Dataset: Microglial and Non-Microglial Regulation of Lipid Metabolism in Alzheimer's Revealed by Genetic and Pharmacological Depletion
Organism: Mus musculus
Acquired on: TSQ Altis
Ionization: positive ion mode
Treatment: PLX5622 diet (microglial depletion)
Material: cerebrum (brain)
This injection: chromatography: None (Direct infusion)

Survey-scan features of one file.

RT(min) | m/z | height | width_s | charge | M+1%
0.05 | 564.8 | 2.9e5 | 4 | - | -
0.09 | 648.9 | 2.2e5 | 6 | - | -
0.10 | 614.8 | 5.5e5 | 7 | - | -
0.10 | 727.2 | 2.5e5 | 13 | - | -
0.11 | 581.5 | 8.2e5 | 12 | - | -
0.11 | 545.9 | 1.9e5 | 12 | - | -
0.14 | 534.1 | 4.8e5 | 8 | - | -
0.14 | 507.0 | 3.1e5 | 7 | - | -
0.14 | 555.6 | 2.3e5 | 7 | - | -
0.15 | 566.5 | 2.7e5 | 8 | - | -
0.16 | 669.7 | 5.3e5 | 7 | - | -
0.16 | 604.1 | 3.8e5 | 9 | - | -
0.17 | 712.7 | 2.9e5 | 5 | - | -
0.17 | 731.1 | 2.3e5 | 11 | - | -
0.17 | 609.9 | 2.3e5 | 7 | - | -
0.17 | 759.1 | 2.2e5 | 6 | - | -
0.19 | 745.0 | 2.7e5 | 6 | - | -
0.19 | 703.1 | 2.6e5 | 4 | - | -
0.19 | 532.5 | 2.5e5 | 10 | - | -
0.20 | 771.1 | 1.7e5 | 3 | - | -
0.22 | 556.8 | 3.9e5 | 10 | - | -
0.22 | 659.9 | 3.8e5 | 10 | - | -
0.22 | 532.8 | 3.1e5 | 3 | - | -
0.22 | 509.5 | 2.9e5 | 5 | - | -
0.22 | 558.6 | 2.4e5 | 4 | - | -
0.22 | 777.1 | 2.2e5 | 5 | - | -
0.23 | 645.8 | 2.7e5 | 12 | - | -
0.23 | 529.5 | 2.7e5 | 7 | - | -
0.23 | 785.9 | 2.0e5 | 7 | - | -
0.25 | 574.2 | 4.4e5 | 7 | - | -
